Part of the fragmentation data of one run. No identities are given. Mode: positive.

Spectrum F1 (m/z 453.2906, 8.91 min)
strong (>30%): 453.290
medium (5-30%): 133.087 289.164 177.114

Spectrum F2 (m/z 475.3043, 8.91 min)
strong (>30%): 282.275 475.304 473.341
medium (5-30%): 188.100 337.157 177.111 375.220 377.197 283.278 199.089 311.293 315.182

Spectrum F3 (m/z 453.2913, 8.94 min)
strong (>30%): 453.290
medium (5-30%): 450.285 289.159

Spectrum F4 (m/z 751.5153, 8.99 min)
strong (>30%): 751.516
weak (<5%): 752.011

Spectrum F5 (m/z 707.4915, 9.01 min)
strong (>30%): 707.491
weak (<5%): 133.086

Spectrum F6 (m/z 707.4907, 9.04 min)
strong (>30%): 707.491
weak (<5%): 704.529

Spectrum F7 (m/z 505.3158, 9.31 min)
strong (>30%): 505.314
medium (5-30%): 379.171

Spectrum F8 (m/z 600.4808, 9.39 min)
strong (>30%): 311.293 215.127 312.296 600.481
medium (5-30%): 216.129
weak (<5%): 177.109

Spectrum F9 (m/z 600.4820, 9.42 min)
strong (>30%): 215.127 311.293
medium (5-30%): 600.480 312.297 313.297 216.132

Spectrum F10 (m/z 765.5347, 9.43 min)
strong (>30%): 765.532

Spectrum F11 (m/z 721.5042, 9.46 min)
strong (>30%): 721.505

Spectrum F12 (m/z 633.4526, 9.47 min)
strong (>30%): 633.454
weak (<5%): 133.086

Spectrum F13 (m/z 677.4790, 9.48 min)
strong (>30%): 677.479

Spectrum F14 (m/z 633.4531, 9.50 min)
strong (>30%): 633.454
weak (<5%): 133.084

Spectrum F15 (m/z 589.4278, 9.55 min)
strong (>30%): 589.428
weak (<5%): 133.087

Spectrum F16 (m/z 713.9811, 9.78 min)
strong (>30%): 133.085 166.089 177.109 144.075 289.160 331.174 221.135
medium (5-30%): 334.187 188.102 210.115

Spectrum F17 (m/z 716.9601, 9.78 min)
strong (>30%): 716.962
medium (5-30%): 166.089 188.099 133.085 177.114 375.196 144.077

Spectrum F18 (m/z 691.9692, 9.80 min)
strong (>30%): 133.087 144.078 177.112 166.089
medium (5-30%): 188.101 221.135 289.162 102.070 117.090 613.337 419.224 377.204 124.080 178.114 155.098 287.142

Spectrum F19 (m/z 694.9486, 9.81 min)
strong (>30%): 694.947
medium (5-30%): 133.086 177.110 144.076 166.087 210.115 692.497 188.102 375.199
weak (<5%): 289.162 691.487

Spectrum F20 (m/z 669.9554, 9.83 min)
strong (>30%): 177.113 133.086 144.075 166.088 188.100 155.096 102.069 221.135 333.183
medium (5-30%): 210.113 289.165 375.195 309.188 117.091

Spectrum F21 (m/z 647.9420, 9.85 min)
strong (>30%): 133.085 177.112 144.075 166.090 333.188 188.102 289.157
medium (5-30%): 221.139 232.127 210.115 102.066 243.120 595.335 551.309 124.079 569.302

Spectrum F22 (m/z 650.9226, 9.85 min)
strong (>30%): 650.920
medium (5-30%): 177.111 133.085 166.090 144.077 221.138 648.470
weak (<5%): 289.160 265.162 188.104 276.145 331.173 210.117

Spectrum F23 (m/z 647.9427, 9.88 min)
strong (>30%): 144.076 133.086 177.113 166.090 188.100

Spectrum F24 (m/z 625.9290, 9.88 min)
strong (>30%): 144.077 177.113 188.102 133.086 166.089 289.164 569.313 155.099 613.337
medium (5-30%): 333.190 210.114 287.146 178.114

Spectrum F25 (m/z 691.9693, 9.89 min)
strong (>30%): 133.086 144.076 177.111 188.100 377.219

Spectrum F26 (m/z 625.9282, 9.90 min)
strong (>30%): 133.086 177.113 144.078 166.086 188.100
medium (5-30%): 289.161 225.256 210.112 131.067 155.098

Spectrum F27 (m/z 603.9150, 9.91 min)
strong (>30%): 177.112 166.090 144.075 133.085 419.219 188.103 569.311 525.279
medium (5-30%): 199.091 289.163 210.115 161.116

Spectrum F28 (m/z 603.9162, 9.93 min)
strong (>30%): 133.087 177.113 166.086 188.099
medium (5-30%): 144.074 289.160 221.138 377.203 419.221 102.066 333.185 463.251 175.098

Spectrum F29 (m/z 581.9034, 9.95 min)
strong (>30%): 311.294 199.132 133.086 177.112
medium (5-30%): 166.087 221.137 178.118 200.128 144.076 210.118 375.204 525.293

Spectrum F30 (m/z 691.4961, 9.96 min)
strong (>30%): 691.497
weak (<5%): 177.115

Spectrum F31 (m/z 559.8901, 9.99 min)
strong (>30%): 133.086 177.111 333.187 188.104 558.360 557.365 289.158 166.090 144.076 178.117 525.291 319.142 256.108

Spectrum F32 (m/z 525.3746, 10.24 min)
strong (>30%): 525.376
medium (5-30%): 523.297 283.256

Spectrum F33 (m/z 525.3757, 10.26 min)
strong (>30%): 525.376
medium (5-30%): 283.264 523.304 171.140

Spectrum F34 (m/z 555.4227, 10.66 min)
strong (>30%): 555.423
weak (<5%): 554.439

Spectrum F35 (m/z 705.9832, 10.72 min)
strong (>30%): 133.087 166.090 144.074 188.103 177.110 377.203 210.115

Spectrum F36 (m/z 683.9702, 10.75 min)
strong (>30%): 133.085 177.110 144.075 166.086 221.139 377.215 188.103 289.162
medium (5-30%): 421.242

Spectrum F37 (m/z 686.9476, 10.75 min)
strong (>30%): 686.949
medium (5-30%): 177.110 144.077 133.087 377.215
weak (<5%): 221.134

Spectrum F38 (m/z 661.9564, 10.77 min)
strong (>30%): 177.113 133.086 377.218 659.461 221.135 333.189 188.100 117.094 144.076 166.091 421.236
medium (5-30%): 134.091

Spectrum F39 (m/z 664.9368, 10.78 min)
strong (>30%): 664.934
medium (5-30%): 144.077 133.084 177.110 377.212 166.088 421.232 469.350

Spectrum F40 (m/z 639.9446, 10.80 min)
strong (>30%): 177.110 133.086 166.091 144.075 188.103
medium (5-30%): 377.210 421.232 221.138

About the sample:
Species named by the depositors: Homo sapiens
MS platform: maXis
Material: child mattress dust
Health: no asthma
Title: Mattress Dust
